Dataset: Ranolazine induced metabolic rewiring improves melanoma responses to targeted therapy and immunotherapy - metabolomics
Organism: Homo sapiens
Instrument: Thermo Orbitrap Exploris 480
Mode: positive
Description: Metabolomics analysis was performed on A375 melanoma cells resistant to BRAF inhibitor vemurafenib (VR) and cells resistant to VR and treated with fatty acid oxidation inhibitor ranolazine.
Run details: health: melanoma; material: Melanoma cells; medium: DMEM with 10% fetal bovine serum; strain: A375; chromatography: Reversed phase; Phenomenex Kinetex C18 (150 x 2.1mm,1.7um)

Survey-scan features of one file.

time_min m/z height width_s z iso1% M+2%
1.76 125.071 4.3e4 6 - - -
1.77 261.144 3.0e5 1 - - -
1.77 159.092 2.8e5 1 - - -
1.77 206.094 1.6e5 1 - - -
1.77 348.070 1.4e5 2 - - -
1.77 227.079 1.4e5 1 - - -
1.77 441.189 1.1e5 16 - - -
1.77 130.065 8.2e4 1 - - -
1.77 607.323 7.9e4 1 - - -
1.77 224.128 5.7e4 18 - - -
1.77 113.017 4.7e4 11 - - -
1.77 152.107 4.3e4 49 - - -
1.77 275.110 1.9e5 1 - - -
1.77 231.170 1.6e5 2 - - -
1.77 146.060 1.3e5 1 - - -
1.77 203.091 9.6e4 1 - - -
1.77 243.084 8.2e4 1 - - -
1.77 786.165 7.0e4 2 - - -
1.77 253.128 6.8e4 1 - - -
1.77 406.241 4.3e4 55 - - -
1.77 91.006 4.2e4 5 - - -
1.78 300.202 8.0e5 1 1 12 -
1.78 283.175 5.8e5 1 1 13 -
1.78 305.157 5.1e5 1 - - -
1.78 244.154 8.1e4 1 - - -
1.78 295.129 5.5e4 1 - - -
1.78 263.139 5.2e4 1 - - -
1.78 827.441 4.0e4 3 - - -
1.78 144.982 6.3e5 16 - - -
1.78 99.081 1.9e5 3 - - -
1.78 180.102 1.7e5 1 - - -
1.78 229.137 1.5e5 2 - - -
1.78 316.212 9.1e4 2 - - -
1.78 319.136 8.0e4 2 - - -
1.78 314.181 7.3e4 2 - - -
1.78 265.155 5.8e4 1 - - -
1.78 295.165 4.5e4 2 - - -
1.79 344.228 7.7e5 1 1 13 -
1.79 157.084 6.0e5 2 - - -
1.79 327.201 2.6e5 1 - - -
1.79 349.183 2.2e5 1 - - -
1.79 227.089 1.5e5 2 - - -
1.79 135.102 4.0e5 2 - - -
1.79 358.207 1.3e5 1 - - -
1.79 363.163 6.9e4 1 - - -
1.79 401.488 6.8e4 2 - - -
1.79 201.110 6.1e4 3 - - -
1.79 211.094 5.8e4 2 - - -
1.79 89.060 4.9e4 2 - - -
1.79 388.254 6.1e5 1 - - -
1.79 245.186 4.5e5 1 - - -
1.79 272.186 3.1e5 1 - - -
1.79 393.209 1.8e5 1 - - -
1.79 534.647 1.7e5 2 3 90 -
1.79 371.228 1.6e5 1 - - -
1.79 691.028 1.4e5 1 3 119 -
1.79 225.109 1.0e5 4 - - -
1.79 143.107 9.1e4 16 - - -
1.79 401.237 8.8e4 2 - - -
1.80 130.159 4.8e5 1 - - -
1.80 432.280 3.8e5 1 1 22 -
1.80 202.086 1.7e5 1 - - -
1.80 451.831 1.4e5 2 3 63 -
1.80 299.146 1.1e5 2 - - -
1.80 402.233 1.1e5 1 - - -
1.80 415.254 1.1e5 1 - - -
1.80 437.236 9.1e4 1 - - -
1.80 876.451 7.7e4 1 - - -
1.80 174.113 7.1e4 5 - - -
1.80 227.175 6.5e4 2 - - -
1.80 155.036 6.2e4 1 - - -
1.80 298.077 6.6e5 1 2 28 -
1.80 183.535 5.2e5 2 2 15 -
1.80 433.132 4.2e5 1 2 59 -
1.80 219.113 3.9e5 1 - - -
1.80 476.307 2.8e5 1 - - -
1.80 210.135 2.6e5 1 - - -
1.80 110.522 2.4e5 3 - - -
1.80 290.091 2.3e5 1 - - -
1.80 695.325 2.3e5 2 1 41 -
1.80 107.049 2.3e5 1 - - -
1.80 316.175 2.3e5 1 - - -
1.80 190.090 2.1e5 1 - - -
1.80 370.035 2.1e5 1 - - -
1.80 289.162 2.1e5 2 - - -
1.80 175.549 1.8e5 1 - - -
1.80 279.170 1.6e5 1 - - -
1.80 163.022 1.6e5 1 - - -
1.80 367.136 1.3e5 1 - - -
1.80 267.180 1.2e5 1 - - -
1.80 299.258 1.2e5 77 - - -
1.80 85.029 1.2e5 1 - - -
1.80 91.054 1.1e5 2 - - -
1.80 446.260 9.3e4 1 - - -
1.80 144.066 9.0e4 68 - - -
1.80 184.535 8.7e4 1 - - -
1.80 633.122 8.7e4 1 - - -
1.80 184.554 8.7e4 1 - - -
1.80 269.102 7.9e4 2 - - -
1.80 285.298 7.3e4 77 - - -
